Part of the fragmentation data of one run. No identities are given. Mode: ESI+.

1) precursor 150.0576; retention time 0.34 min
strong (>30%): 135.0291 110.0330
medium (5-30%): 128.0438 120.0807 107.0355 80.0245 61.0123
weak (<5%): 136.0338 134.0469 104.0568

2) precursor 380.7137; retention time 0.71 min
strong (>30%): 252.0718 162.0768
medium (5-30%): 253.0756 234.0618 206.0664 192.0509 188.0561 136.0612
weak (<5%): 173.0917 145.0973

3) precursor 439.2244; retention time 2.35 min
strong (>30%): 356.1447 227.1017 215.1381 199.1078 143.1169 110.0709
medium (5-30%): 396.1510 354.1711 267.1075 70.0662

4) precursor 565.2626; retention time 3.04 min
strong (>30%): 554.2576 175.1190 171.1483 136.0749 120.0802
medium (5-30%): 378.1293 273.1213 263.1016 199.1438 72.0821

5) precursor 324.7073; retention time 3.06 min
strong (>30%): 204.1340 130.0857 129.1010 120.0804 86.0971
medium (5-30%): 275.1729 191.1164 147.1110 121.0855 84.0817

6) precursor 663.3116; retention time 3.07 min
strong (>30%): 344.1446 231.0597 213.0862 187.1070
medium (5-30%): 628.3408 493.2291 316.1513 312.1563 271.1405 86.0973

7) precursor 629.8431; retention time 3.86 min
strong (>30%): 536.2371
medium (5-30%): 554.2459 537.2396 229.1525 213.0856 201.1231 173.1261 86.0982
weak (<5%): 401.2342 104.0530

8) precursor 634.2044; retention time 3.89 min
strong (>30%): 537.2395 536.2368
medium (5-30%): 554.2452 538.2375
weak (<5%): 555.2456 540.2283 520.2703 518.2303 229.1548 120.0802

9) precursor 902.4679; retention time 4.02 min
strong (>30%): 357.2134
medium (5-30%): 470.2990 470.2617 442.2681 371.1937 358.2177 286.1410 258.1095 226.1183 155.0813

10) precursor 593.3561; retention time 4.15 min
strong (>30%): 344.1718 343.1656
medium (5-30%): 591.3181 469.2570 468.2474 345.1761 254.1489 215.1384 187.1437 86.0967

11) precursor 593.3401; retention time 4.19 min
strong (>30%): 470.2626 344.1711 343.1646
medium (5-30%): 591.3157 471.2671 469.2580 468.2483 466.2358 345.1779 120.0786

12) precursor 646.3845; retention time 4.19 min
strong (>30%): 227.1747 215.1382
medium (5-30%): 568.2739 497.2352 382.2052 286.1763 216.1425 199.1796 155.0807 86.0978

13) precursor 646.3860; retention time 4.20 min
strong (>30%): 215.1386
medium (5-30%): 568.2770 497.2356 382.2079 286.1761 227.1745 216.1411 199.1794 155.0807 86.0967

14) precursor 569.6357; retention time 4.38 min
strong (>30%): 554.2435 552.2051 535.1990 534.1954 517.1891 516.1893 120.0817
medium (5-30%): 355.2643 201.1199 136.0768

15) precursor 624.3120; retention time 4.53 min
strong (>30%): 622.0300
medium (5-30%): 540.0072
weak (<5%): 558.0172 477.9895 475.9935 455.9882 393.9709

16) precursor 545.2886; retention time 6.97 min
strong (>30%): 495.2397 477.2286 461.2632 341.3066
medium (5-30%): 478.2299 462.2685 443.2544 342.3086 207.9975 120.9650

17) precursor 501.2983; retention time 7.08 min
strong (>30%): 461.2640 341.3059
medium (5-30%): 495.2303 477.2305 462.2710 443.2542 342.3134 308.9461 228.9793 195.0041

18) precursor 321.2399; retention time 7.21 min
strong (>30%): 303.1840 149.0113
medium (5-30%): 304.1924 285.1746 267.1606 223.0482 167.0215 131.0024 112.9913 112.0295

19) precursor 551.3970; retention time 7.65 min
strong (>30%): 374.7598 374.2583 337.2050 197.1192
medium (5-30%): 375.2623 338.2082 319.1946 243.1427 206.1240 149.0118

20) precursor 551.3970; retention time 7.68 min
strong (>30%): 374.7584 374.2585 337.2055 206.1244 197.1195
medium (5-30%): 355.2165 338.2090 319.1953 243.1442 149.0117

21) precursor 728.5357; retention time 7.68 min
strong (>30%): 377.2664 374.2582
medium (5-30%): 378.2697 375.2611 374.7603 337.2054
weak (<5%): 243.1441 206.1241 197.1207

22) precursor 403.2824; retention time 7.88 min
strong (>30%): 403.2825
medium (5-30%): 329.1969 311.1904 120.0802
weak (<5%): 312.1910 240.2678

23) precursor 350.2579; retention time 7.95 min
strong (>30%): 331.2152 313.2061 131.0006
medium (5-30%): 332.2197 313.2770 295.1918 223.0462 167.0216 149.0129 112.0279

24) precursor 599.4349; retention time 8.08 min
strong (>30%): 337.2054
medium (5-30%): 355.2148 338.2071 321.2414 320.1998 319.1950
weak (<5%): 356.2248 339.2106

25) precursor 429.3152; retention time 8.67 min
strong (>30%): 429.3147 327.2963 326.2939 268.2993
medium (5-30%): 309.2637 283.2446 280.2985 269.3021 116.0518 116.0164

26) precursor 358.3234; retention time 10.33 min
strong (>30%): 219.1735
medium (5-30%): 343.2968 273.2216 220.1787 217.1583 205.1575 203.1426 161.0953
weak (<5%): 259.2002 115.9658

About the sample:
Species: Mus musculus
MS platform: impact
Method: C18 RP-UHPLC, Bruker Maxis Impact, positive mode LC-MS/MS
